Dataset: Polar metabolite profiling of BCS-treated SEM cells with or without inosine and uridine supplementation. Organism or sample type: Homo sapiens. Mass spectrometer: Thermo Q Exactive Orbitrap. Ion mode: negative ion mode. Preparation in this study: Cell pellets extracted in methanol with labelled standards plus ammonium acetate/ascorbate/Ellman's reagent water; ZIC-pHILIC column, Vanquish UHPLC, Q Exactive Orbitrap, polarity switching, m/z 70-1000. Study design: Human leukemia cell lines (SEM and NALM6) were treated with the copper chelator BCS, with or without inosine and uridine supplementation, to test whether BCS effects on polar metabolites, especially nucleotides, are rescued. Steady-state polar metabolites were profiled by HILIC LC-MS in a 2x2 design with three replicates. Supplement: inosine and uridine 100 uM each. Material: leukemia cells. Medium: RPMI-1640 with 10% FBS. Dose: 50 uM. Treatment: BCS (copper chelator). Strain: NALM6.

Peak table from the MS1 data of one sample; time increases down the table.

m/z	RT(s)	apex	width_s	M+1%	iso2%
197.023	446	5.0e5	13	-	-
420.127	446	4.8e5	14	-	-
217.049	446	3.1e5	22	-	-
447.138	446	1.6e5	6	-	-
367.973	446	1.5e5	7	-	-
78.959	446	1.0e5	10	-	-
318.096	447	1.5e6	15	12	-
439.089	447	3.1e5	13	-	-
250.029	447	2.4e5	22	-	-
437.074	447	2.1e5	24	-	-
192.989	447	1.3e5	9	-	-
144.967	448	1.2e6	6	-	-
145.003	448	9.3e5	9	-	-
288.041	448	4.6e5	24	-	-
305.015	448	4.1e5	17	-	-
202.974	448	3.4e5	15	-	-
323.079	448	2.7e5	16	-	-
438.093	448	2.4e5	10	-	-
287.040	448	1.5e5	24	-	-
219.046	448	1.4e5	14	-	-
139.995	448	1.2e5	18	-	-
379.032	449	7.1e5	25	-	-
256.096	449	6.0e5	15	-	-
243.083	449	4.2e5	21	-	-
391.068	449	3.8e5	8	-	-
467.085	449	2.7e5	22	-	-
348.046	449	2.4e5	20	-	-
506.980	449	1.7e5	9	-	-
406.009	449	1.6e5	14	-	-
439.148	451	5.5e5	14	38	-
393.048	451	5.0e5	20	-	-
351.074	451	4.2e5	17	-	-
448.122	451	3.0e5	20	-	-
145.000	451	2.5e5	8	-	-
395.083	451	2.4e5	11	-	-
397.043	451	2.0e5	14	-	-
145.031	452	3.4e5	8	-	-
432.127	452	3.2e5	17	-	-
253.057	452	2.9e5	20	-	-
308.099	452	2.6e5	10	-	-
185.005	452	2.3e5	6	-	-
378.037	452	2.3e5	20	-	-
145.041	452	2.1e5	7	-	-
339.047	452	1.8e5	13	-	-
131.056	452	1.0e5	11	-	-
158.995	453	5.6e5	25	-	-
214.013	453	2.5e5	13	-	-
136.864	453	1.8e5	11	-	-
345.027	454	1.7e6	26	19	-
145.026	454	1.3e6	9	-	-
344.031	454	5.2e5	20	-	-
73.029	454	2.8e5	16	-	-
219.051	455	1.0e6	28	-	-
144.998	455	5.7e5	23	-	-
361.022	455	2.7e5	11	-	-
331.555	455	2.6e5	11	-	-
183.013	455	2.0e5	83	-	-
234.062	455	1.9e5	9	-	-
197.982	455	1.8e5	10	-	-
88.040	456	1.6e6	64	-	-
148.023	456	5.8e5	14	-	-
409.043	456	5.1e5	26	-	-
166.029	456	2.8e5	10	-	-
131.000	456	2.3e5	15	-	-
408.046	456	2.0e5	7	-	-
197.809	457	1.3e6	20	-	-
329.032	457	9.2e5	18	-	-
195.812	457	8.7e5	22	-	-
162.014	457	2.5e5	21	-	-
130.063	459	1.5e6	18	-	-
198.984	459	3.3e5	13	-	-
134.047	459	3.3e5	10	-	-
336.046	461	1.7e6	5	-	-
145.064	461	1.6e6	13	-	-
319.031	461	7.5e5	21	-	-
380.063	461	7.1e5	10	-	-
134.896	461	4.1e5	22	-	-
72.017	461	2.9e5	11	-	-
246.026	461	2.5e5	13	-	-
145.025	462	1.6e6	19	-	-
174.963	462	1.1e6	11	-	-
196.986	462	9.6e5	17	-	-
318.051	462	7.6e5	15	-	-
193.025	462	7.5e5	19	-	-
310.067	462	7.1e5	14	-	-
86.001	462	5.9e5	19	-	-
185.987	462	5.5e5	26	-	-
123.063	462	5.5e5	15	-	-
160.843	462	5.3e5	13	-	-
187.026	462	5.3e5	16	-	-
217.036	462	5.3e5	16	-	-
395.064	462	3.9e5	10	-	-
363.074	462	3.8e5	22	-	-
371.047	462	3.7e5	34	-	-
169.009	462	2.7e5	25	-	-
246.020	462	2.6e5	18	-	-
383.047	463	1.8e6	13	16	-
112.989	463	1.7e6	13	-	-
308.067	463	1.2e6	16	-	-
391.088	463	1.1e6	13	-	-
105.020	463	1.1e6	76	-	-
247.046	463	1.0e6	33	-	-
175.038	463	7.8e5	16	-	-
244.023	463	7.7e5	19	-	-
145.029	463	6.5e5	13	-	-
145.036	463	5.4e5	15	-	-
246.057	463	3.3e5	13	-	-
222.992	463	3.2e5	32	-	-
367.069	463	3.1e5	6	-	-
199.026	463	2.5e5	6	-	-
390.036	464	1.1e6	26	-	-
183.007	464	8.4e5	13	-	-
201.052	464	6.7e5	17	-	-
178.033	464	5.3e5	14	-	-
148.035	464	4.6e5	28	-	-
451.089	464	4.4e5	14	-	-
262.065	464	4.2e5	7	-	-
191.037	464	4.0e5	11	-	-
201.018	464	3.8e5	24	-	-
469.100	464	3.5e5	17	-	-
291.072	464	3.4e5	30	-	-
166.040	464	3.3e5	16	-	-
152.997	464	2.7e5	38	-	-
160.993	465	1.8e6	21	-	-
336.062	465	1.8e6	18	-	-
175.015	465	1.7e6	11	-	-
211.002	465	1.5e6	14	-	-
277.056	465	1.5e6	28	-	-
235.046	465	1.4e6	29	-	-
201.022	465	1.4e6	16	-	-
369.084	465	1.0e6	13	-	-
124.989	465	8.8e5	8	-	-
233.067	465	8.7e5	10	-	-
215.056	465	8.1e5	14	-	-
237.062	465	7.7e5	14	-	-
155.036	465	7.7e5	16	-	-
92.928	465	7.4e5	19	-	-
409.099	465	6.9e5	42	-	-
228.010	465	6.3e5	23	-	-
382.965	465	6.2e5	10	-	-
295.067	465	5.5e5	10	-	-
371.083	465	4.6e5	11	-	-
269.014	465	3.6e5	13	-	-
382.079	465	3.3e5	15	-	-
207.051	465	3.3e5	8	-	-
293.068	465	3.3e5	15	-	-
222.999	465	2.7e5	14	-	-
137.026	465	2.6e5	11	-	-
217.030	467	1.7e6	25	-	-
175.087	467	1.5e6	8	-	-
75.009	467	9.4e5	9	-	-
125.026	467	9.2e5	15	-	-
175.013	467	8.5e5	15	-	-
144.971	467	6.9e5	15	-	-
212.999	467	6.1e5	11	-	-
329.073	467	3.8e5	9	-	-
245.007	467	3.3e5	8	-	-
136.864	467	3.2e5	7	-	-
163.062	467	3.2e5	10	-	-
362.993	467	3.2e5	18	-	-
159.031	467	3.0e5	13	-	-
279.072	467	2.9e5	18	-	-
422.996	467	2.8e5	11	-	-
185.005	467	2.3e5	13	-	-
275.041	468	7.9e5	16	-	-
263.041	468	6.1e5	17	-	-
278.002	468	5.0e5	11	-	-
94.925	468	4.6e5	19	-	-
223.046	468	3.4e5	22	-	-
216.037	468	3.2e5	26	-	-
173.046	468	2.6e5	17	-	-
383.064	469	1.4e6	18	-	-
396.970	469	7.7e5	9	-	-
152.990	469	7.6e5	14	-	-
201.041	469	5.1e5	19	-	-
586.991	469	4.4e5	9	-	-
318.096	469	3.0e5	15	-	-
327.057	469	2.8e5	16	-	-
165.100	469	2.5e5	9	-	-
202.037	469	1.8e5	8	-	-
162.013	469	1.1e5	8	-	-
381.084	470	5.8e5	17	-	-
272.089	470	5.4e5	31	-	-
162.840	470	4.9e5	22	-	-
175.046	470	4.1e5	7	-	-
193.036	470	3.4e5	23	-	-
166.016	470	2.9e5	9	-	-
467.085	470	2.4e5	11	-	-
348.062	471	1.4e6	22	-	-
402.013	471	6.2e5	9	-	-
382.067	471	4.2e5	18	-	-
175.052	471	3.7e5	8	-	-
212.003	471	3.6e5	9	-	-
134.867	471	3.4e5	28	-	-
411.078	471	3.3e5	22	-	-
179.020	471	2.9e5	6	-	-
229.036	471	2.7e5	8	-	-
367.070	471	2.3e5	9	-	-
407.083	471	2.0e5	11	-	-
341.062	471	1.7e5	11	-	-
